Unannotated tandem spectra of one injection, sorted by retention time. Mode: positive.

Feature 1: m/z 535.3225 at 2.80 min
abundant: m/z 532.396, 535.319
less abundant: m/z 105.101, 125.095, 170.052, 183.067, 197.101, 202.083, 216.117, 217.132, 220.956, 231.119, 232.033, 234.946, 239.255, 240.900, 248.957, 254.092, 257.761, 258.915, 262.046, 284.967, 310.156, 312.134, 327.227, 338.019, 345.253, 355.024, 362.035, 369.356, 387.193, 396.218, 421.239, 446.056, 457.097, 504.312

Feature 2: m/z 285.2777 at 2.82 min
abundant: m/z 95.085, 96.090, 101.037, 107.088, 115.962, 119.084, 119.975, 131.084, 135.080, 137.135, 145.103, 149.135, 155.089, 159.118, 161.095, 163.150, 165.095, 173.133, 174.858, 179.148, 183.113, 186.113, 194.113, 196.173, 199.149, 201.047, 210.880, 211.146, 212.879, 215.889, 227.141, 233.904, 238.881, 244.141, 259.203, 283.207

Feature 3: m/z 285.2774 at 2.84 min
abundant: m/z 95.085, 107.088, 109.103, 111.082, 116.976, 119.087, 126.134, 133.102, 134.112, 135.117, 147.084, 149.092, 149.135, 159.078, 167.150, 171.117, 173.099, 177.125, 184.096, 192.866, 194.863, 197.128, 201.058, 202.869, 211.120, 215.142, 215.890, 217.892, 228.895, 229.157, 230.864, 235.894, 238.879, 242.169, 244.184, 283.217

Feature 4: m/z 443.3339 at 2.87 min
abundant: m/z 443.331
less abundant: m/z 97.968, 114.093, 121.106, 151.988, 153.093, 168.071, 177.858, 184.072, 200.949, 202.092, 203.057, 205.034, 238.061, 258.110, 264.074, 323.155, 328.226, 373.341, 395.234, 402.263, 439.244, 441.305
low abundance: m/z 105.064, 147.112, 151.027, 181.026, 184.895, 202.901, 218.117, 219.217, 235.745, 289.157, 372.174, 424.104, 441.258

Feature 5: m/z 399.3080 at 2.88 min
abundant: m/z 399.307
less abundant: m/z 102.066, 109.104, 115.964, 119.085, 119.958, 137.970, 145.001, 147.011, 149.127, 153.018, 157.000, 162.103, 167.039, 172.132, 175.014, 177.087, 183.091, 189.158, 191.002, 195.039, 209.092, 219.169, 232.124, 255.117, 272.125, 273.107, 280.079, 283.051, 284.263, 285.226, 297.192, 315.149, 333.827, 338.325, 352.217

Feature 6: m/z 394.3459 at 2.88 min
abundant: m/z 394.346
less abundant: m/z 106.065, 134.094, 137.897, 141.078, 146.996, 153.017, 167.009, 169.158, 171.003, 174.987, 176.981, 177.129, 180.110, 187.030, 215.075, 217.035, 221.950, 282.216, 346.240, 349.234, 354.758, 355.219, 363.387
low abundance: m/z 150.054, 159.115, 175.996, 185.022, 195.136, 208.090, 247.986, 264.973, 269.227, 322.243, 324.267, 392.216

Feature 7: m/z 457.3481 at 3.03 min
abundant: m/z 457.349
less abundant: m/z 95.089, 115.964, 116.983, 118.976, 130.999, 138.056, 170.033, 174.024, 174.985, 178.978, 184.888, 187.004, 200.997, 243.055, 243.831, 253.981, 257.079, 268.072, 277.159, 281.825, 287.170, 296.990, 302.223, 308.975, 315.169, 320.367, 321.239, 323.227, 331.133, 334.331, 342.196, 414.187, 440.252, 440.319, 455.265

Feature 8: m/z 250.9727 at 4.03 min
abundant: m/z 115.960, 133.970
less abundant: m/z 76.013, 87.041, 113.964, 116.964, 129.066, 151.861, 151.982, 152.939, 167.917, 168.923, 170.959, 174.905, 177.915, 179.916, 186.928, 208.885, 210.883
low abundance: m/z 89.076, 97.991, 98.972, 117.950, 129.885, 132.966, 140.875, 149.091, 164.968, 171.933, 177.042, 185.928, 192.943, 199.975, 204.081, 204.889, 211.921

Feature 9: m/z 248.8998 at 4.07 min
abundant: m/z 113.965, 115.961
less abundant: m/z 87.093, 97.999, 110.981, 111.870, 116.962, 122.075, 125.091, 130.938, 131.973, 132.941, 133.971, 135.953, 137.963, 144.862, 146.904, 147.081, 149.902, 151.061, 151.866, 156.888, 156.999, 162.926, 167.917, 168.923, 174.899, 185.870, 190.876, 197.873, 199.846, 200.884, 226.935, 227.955, 228.874, 237.108

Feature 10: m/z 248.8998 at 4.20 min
abundant: m/z 115.960, 133.970
less abundant: m/z 93.067, 97.995, 109.102, 113.965, 114.963, 146.924, 148.088, 149.944, 151.024, 151.983, 156.890, 157.977, 159.861, 162.998, 165.113, 166.983, 167.920, 169.911, 173.872, 178.875, 184.947, 198.156, 198.926, 202.862, 203.885, 205.891, 208.874, 212.799, 212.950, 217.936, 226.954, 229.922, 237.911
low abundance: m/z 223.826

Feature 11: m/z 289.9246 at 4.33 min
abundant: m/z 113.964, 115.960, 133.972
less abundant: m/z 89.024, 105.912, 114.905, 134.967, 140.984, 146.075, 150.105, 151.982, 155.972, 157.899, 163.905, 170.962, 172.865, 174.901, 178.872, 184.952, 192.880, 195.006, 197.102, 201.894, 203.898, 204.876, 209.945, 211.921, 218.867, 219.882, 220.906, 221.838, 228.876, 237.907, 239.892, 240.913, 251.889

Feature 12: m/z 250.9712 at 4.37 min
abundant: m/z 115.960, 133.970
less abundant: m/z 69.092, 97.970, 97.994, 101.950, 113.964, 114.964, 116.956, 117.960, 152.950, 156.894, 156.989, 158.086, 160.905, 161.913, 163.089, 166.934, 167.919, 169.877, 174.899, 177.908, 178.999, 185.010, 185.924, 186.885, 188.972, 191.016, 201.860, 203.945, 207.923, 208.882, 210.012, 220.957, 224.853, 246.994

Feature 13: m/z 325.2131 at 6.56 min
abundant: m/z 149.020, 323.191, 325.214
less abundant: m/z 95.090, 106.067, 119.094, 121.101, 126.986, 133.090, 135.120, 141.064, 144.989, 153.128, 156.002, 158.117, 162.068, 171.998, 175.033, 183.113, 191.184, 195.184, 215.885, 220.875, 227.008, 230.867, 237.160, 237.893, 238.871, 241.092, 243.889, 245.025, 251.921, 257.271, 259.271, 261.896, 271.127

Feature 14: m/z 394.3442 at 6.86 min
abundant: m/z 394.346
less abundant: m/z 90.901, 121.104, 134.097, 135.100, 137.094, 152.077, 174.992, 177.005, 184.075, 185.007, 185.055, 197.041, 199.001, 201.166, 202.833, 205.013, 215.032, 239.127, 249.161, 266.152, 269.134, 289.228, 303.234, 309.242, 310.823, 322.259, 323.259, 336.195, 342.335, 351.219, 353.184, 373.199, 378.753
low abundance: m/z 130.997, 187.004

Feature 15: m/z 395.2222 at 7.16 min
abundant: m/z 115.963, 116.984, 126.970, 126.977, 131.000, 141.020, 142.999, 145.016, 155.035, 156.980, 158.973, 158.993, 160.990, 167.037, 169.047, 170.995, 173.010, 174.990, 181.052, 183.025, 184.985, 185.010, 186.987, 187.024, 189.005, 191.001, 199.002, 199.025, 201.002, 201.018, 205.017, 213.043, 255.087, 313.165, 315.162, 331.176

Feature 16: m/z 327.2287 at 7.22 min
abundant: m/z 210.884, 215.890, 217.892, 220.865, 230.866, 232.866, 233.900, 235.894, 251.912, 327.228
less abundant: m/z 48.925, 115.964, 116.943, 126.978, 154.039, 158.997, 170.059, 173.207, 175.864, 192.876, 198.102, 199.023, 204.865, 216.885, 222.866, 227.181, 228.908, 230.138, 234.903, 238.883, 240.871, 241.872, 255.909, 265.883, 282.099, 325.208

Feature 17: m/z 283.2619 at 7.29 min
abundant: m/z 115.964, 116.972, 174.864, 192.873, 193.878, 200.868, 201.059, 210.884, 211.885, 215.889, 228.892, 230.866, 233.900, 238.881
less abundant: m/z 83.997, 98.958, 133.973, 163.148, 199.891, 202.030, 202.864, 216.882, 217.870, 220.867, 223.152, 225.131, 227.868, 231.874, 234.897, 239.871, 243.883, 246.904, 256.889, 257.899, 261.894, 281.226

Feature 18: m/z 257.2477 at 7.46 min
abundant: m/z 115.964, 116.968, 117.964, 174.864, 192.875, 193.874, 202.871, 210.883, 215.885, 220.885, 230.877, 233.902
less abundant: m/z 46.997, 114.961, 118.968, 119.957, 127.953, 133.975, 182.869, 185.875, 194.863, 195.869, 197.873, 205.999, 208.894, 212.025, 212.888, 217.074, 217.885, 218.882, 231.922, 232.870, 234.901, 235.896, 240.087, 253.912

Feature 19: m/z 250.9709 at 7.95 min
abundant: m/z 115.960, 133.970
less abundant: m/z 54.921, 88.120, 97.987, 99.991, 106.933, 113.966, 114.963, 116.005, 116.949, 116.966, 125.960, 134.979, 138.917, 141.074, 145.008, 149.939, 151.073, 152.945, 158.977, 161.092, 167.915, 177.911, 177.932, 186.890, 189.869, 193.913, 199.936, 200.068, 203.987, 204.937, 206.892, 225.892, 229.886, 234.897

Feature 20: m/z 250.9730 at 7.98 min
abundant: m/z 115.960, 133.967
less abundant: m/z 91.952, 97.995, 99.862, 113.965, 114.962, 116.003, 116.961, 123.978, 134.971, 140.989, 145.876, 146.020, 148.933, 150.068, 152.941, 158.067, 164.914, 167.917, 168.932, 169.914, 177.909, 178.126, 179.916, 187.919, 190.939, 191.118, 192.864, 199.060, 202.995, 205.934, 206.982, 209.947, 220.833, 237.050

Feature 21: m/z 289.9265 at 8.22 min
abundant: m/z 115.960, 174.899
less abundant: m/z 113.963, 116.962, 127.889, 128.941, 131.975, 133.973, 137.102, 146.883, 147.047, 152.948, 157.896, 158.895, 190.869, 192.911, 196.929, 200.866, 201.891, 208.881, 209.945, 219.898, 222.877, 224.850, 226.892, 227.850, 227.954, 230.888, 239.877, 246.220, 257.820, 259.908, 261.873, 272.769, 282.889, 284.941

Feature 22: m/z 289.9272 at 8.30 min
abundant: m/z 115.961, 133.970, 174.900
less abundant: m/z 65.903, 97.944, 113.906, 113.974, 114.965, 129.908, 134.963, 138.973, 143.861, 152.947, 155.040, 158.895, 170.926, 172.874, 173.943, 176.902, 176.976, 181.875, 188.879, 194.940, 197.876, 197.996, 204.892, 208.883, 209.943, 218.866, 218.993, 219.903, 227.962, 239.896, 245.966, 251.889, 252.868

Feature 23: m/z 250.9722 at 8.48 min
abundant: m/z 115.960, 133.970
less abundant: m/z 99.986, 113.963, 113.985, 116.002, 116.963, 117.963, 126.981, 130.943, 132.910, 137.021, 141.977, 144.093, 151.866, 156.982, 158.988, 177.914, 177.940, 179.908, 182.898, 185.936, 188.926, 188.968, 191.027, 193.979, 198.926, 203.936, 205.948, 206.096, 208.953, 219.883, 225.868, 226.897, 230.874, 231.946

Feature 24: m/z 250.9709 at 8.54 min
abundant: m/z 115.959, 133.971
less abundant: m/z 54.928, 71.027, 96.936, 104.954, 111.087, 113.965, 114.966, 116.958, 132.970, 139.889, 140.993, 150.954, 151.859, 152.945, 160.909, 166.903, 167.922, 170.960, 186.936, 188.240, 188.969, 190.967, 191.882, 195.943, 201.028, 203.913, 207.872, 208.934, 212.834, 224.955, 226.955, 227.961, 229.913, 240.919

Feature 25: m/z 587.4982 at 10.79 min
abundant: m/z 587.498
less abundant: m/z 117.093, 126.056, 138.055, 142.083, 199.035, 229.051, 240.000, 240.801, 245.014, 252.273, 264.264, 288.153, 293.205, 305.241, 306.248, 310.244, 321.235, 334.233, 334.305, 341.827, 342.989, 343.320, 401.295, 401.984, 429.203, 443.168, 447.224, 460.137, 469.948, 489.087, 507.115, 541.552, 543.098, 557.066, 570.056

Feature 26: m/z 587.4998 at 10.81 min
abundant: m/z 305.243, 587.498
less abundant: m/z 140.069, 146.910, 149.023, 160.029, 184.069, 218.117, 226.035, 230.054, 249.101, 259.953, 264.267, 265.267, 271.939, 275.224, 282.286, 293.135, 293.202, 304.261, 317.261, 319.258, 332.262, 334.247, 335.116, 335.244, 341.177, 342.180, 348.271, 351.363, 363.062, 413.289, 424.780, 447.304, 507.353, 584.033

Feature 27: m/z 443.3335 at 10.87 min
abundant: m/z 443.335
less abundant: m/z 109.104, 114.031, 114.093, 131.925, 133.976, 151.151, 160.994, 162.985, 165.090, 169.044, 187.007, 198.130, 199.071, 203.096, 205.010, 205.104, 209.074, 211.106, 229.931, 248.076, 273.163, 276.121, 287.102, 300.167, 303.136, 326.160, 329.244, 332.183, 361.197, 373.268, 399.251, 401.215, 402.188, 405.987, 441.360

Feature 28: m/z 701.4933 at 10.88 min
abundant: m/z 327.227, 373.234
less abundant: m/z 90.979, 94.047, 140.068, 165.090, 175.139, 177.087, 184.076, 194.999, 223.065, 232.076, 252.272, 268.072, 302.835, 315.285, 328.226, 339.187, 351.253, 357.190, 359.175, 371.170, 371.217, 371.256, 372.152, 372.285, 373.292, 374.236, 375.227, 377.247, 429.282, 448.150, 534.384, 561.489, 682.606, 698.220

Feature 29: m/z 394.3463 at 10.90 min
abundant: m/z 394.345
less abundant: m/z 119.002, 134.103, 141.019, 145.017, 168.030, 168.998, 171.028, 175.005, 176.987, 181.040, 182.976, 185.011, 199.000, 200.991, 201.101, 203.184, 211.056, 213.016, 215.101, 242.077, 261.169, 262.075, 265.070, 274.239, 301.208, 315.907, 322.248, 327.226, 333.169, 349.235, 351.140, 351.192, 355.225, 379.298, 390.046

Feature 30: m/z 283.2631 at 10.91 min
abundant: m/z 97.067, 97.101, 98.964, 107.091, 109.102, 115.967, 116.972, 119.091, 137.140, 143.084, 145.103, 163.108, 165.075, 171.079, 171.118, 177.126, 187.155, 188.128, 192.873, 193.874, 199.127, 200.048, 201.053, 201.124, 202.872, 210.883, 213.132, 215.890, 220.867, 229.102, 229.157, 230.873, 233.904, 238.878, 246.912, 281.111

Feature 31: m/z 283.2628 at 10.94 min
abundant: m/z 105.083, 115.963, 129.070, 131.091, 133.103, 134.097, 135.032, 135.118, 143.082, 145.104, 153.076, 153.123, 153.999, 155.085, 159.081, 170.196, 171.080, 173.100, 174.861, 192.874, 195.150, 197.134, 199.148, 210.884, 213.165, 215.890, 216.895, 218.916, 220.867, 222.169, 228.894, 230.873, 233.900, 242.163, 267.206, 281.191

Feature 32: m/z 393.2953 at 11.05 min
abundant: m/z 149.024
less abundant: m/z 52.971, 98.965, 103.910, 128.978, 134.118, 139.996, 145.010, 147.117, 150.025, 152.033, 155.039, 158.991, 159.022, 167.034, 169.046, 169.064, 174.992, 181.048, 183.072, 184.987, 189.001, 191.022, 195.062, 199.023, 203.021, 208.092, 229.072, 259.100, 280.102, 294.245, 313.165, 324.696, 349.253, 355.214, 369.199

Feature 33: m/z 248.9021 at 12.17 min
abundant: m/z 113.964, 115.960, 133.971
less abundant: m/z 84.118, 101.928, 112.903, 124.088, 131.982, 143.085, 146.982, 148.083, 148.946, 149.910, 150.989, 155.072, 156.892, 156.929, 163.976, 165.113, 166.916, 167.922, 177.916, 179.886, 190.028, 192.911, 203.940, 208.882, 208.942, 215.872, 215.901, 220.877, 223.152, 223.939, 226.894, 230.888, 246.873

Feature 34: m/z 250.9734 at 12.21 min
abundant: m/z 113.967, 115.960, 133.970
less abundant: m/z 111.969, 116.959, 117.962, 125.962, 131.100, 131.980, 146.921, 146.986, 150.932, 156.894, 167.999, 168.918, 173.100, 174.933, 176.931, 178.924, 181.000, 185.923, 188.965, 191.868, 199.021, 200.963, 202.876, 203.939, 204.945, 205.067, 205.871, 206.974, 207.949, 208.946, 224.928, 224.987, 231.791

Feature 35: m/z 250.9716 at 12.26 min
abundant: m/z 115.960, 133.971
less abundant: m/z 97.990, 113.967, 114.962, 115.894, 117.960, 118.000, 149.980, 152.945, 155.900, 160.986, 167.932, 168.925, 170.079, 170.954, 186.971, 187.937, 190.930, 191.898, 192.014, 194.937, 196.929, 198.942, 203.928, 204.930, 212.876, 221.873
low abundance: m/z 111.971, 131.975, 188.976, 190.867, 205.010, 211.105, 215.854, 224.990

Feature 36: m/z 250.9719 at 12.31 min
abundant: m/z 115.960, 133.972
less abundant: m/z 98.982, 99.988, 101.984, 113.964, 116.966, 116.996, 127.863, 131.974, 136.935, 145.996, 149.937, 151.027, 158.950, 160.904, 160.931, 166.014, 167.919, 169.841, 177.876, 178.995, 180.914, 185.897, 185.922, 188.972, 193.972, 203.938, 208.941, 209.953, 220.915, 223.874, 229.961, 229.994, 248.854
low abundance: m/z 89.110

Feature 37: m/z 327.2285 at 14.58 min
abundant: m/z 325.214, 327.226
less abundant: m/z 101.041, 107.864, 120.154, 140.135, 140.991, 149.033, 153.992, 154.160, 157.019, 159.000, 160.961, 167.217, 169.016, 170.157, 171.017, 173.105, 174.996, 175.965, 185.916, 192.875, 203.006, 204.007, 206.964, 209.138, 212.885, 221.875, 227.130, 232.021, 232.861, 271.052, 273.032, 276.003, 286.109, 303.289

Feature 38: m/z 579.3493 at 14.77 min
abundant: m/z 327.230, 579.349
less abundant: m/z 135.117, 158.957, 170.043, 170.098, 184.069, 184.894, 205.090, 229.042, 239.114, 246.174, 251.060, 260.174, 273.180, 283.095, 288.974, 301.094, 301.138, 303.188, 314.182, 315.116, 321.236, 328.236, 334.142, 339.190, 341.217, 360.801, 377.029, 419.292, 425.961, 428.730, 433.733, 443.206, 463.114, 577.236

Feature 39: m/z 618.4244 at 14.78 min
abundant: m/z 108.091, 133.083, 135.080, 165.090, 170.996, 187.039, 187.140, 221.027, 222.134, 246.923, 258.116, 263.093, 281.162, 293.212, 302.147, 311.249, 313.206, 319.215, 321.235, 326.214, 327.184, 327.227, 334.953, 351.308, 391.961, 399.029, 419.133, 453.256, 467.363, 477.990, 493.992, 540.023, 540.125, 552.207, 558.014, 616.563

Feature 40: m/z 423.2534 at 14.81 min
abundant: m/z 155.033, 157.029, 158.995, 160.987, 170.995, 173.012, 174.989, 177.001, 181.052, 184.985, 185.011, 187.024, 189.006, 191.021, 195.070, 199.000, 199.029, 203.019, 213.040, 237.111, 257.105, 341.196, 359.203, 361.208, 395.229
less abundant: m/z 116.982, 117.979, 128.988, 131.002, 144.995, 167.041, 205.054, 217.038, 239.113, 289.130, 343.193

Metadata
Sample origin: Homo sapiens
Mass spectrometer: maXis
Study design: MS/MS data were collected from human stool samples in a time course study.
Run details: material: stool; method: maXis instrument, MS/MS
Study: Human Stool Study from Human Stool
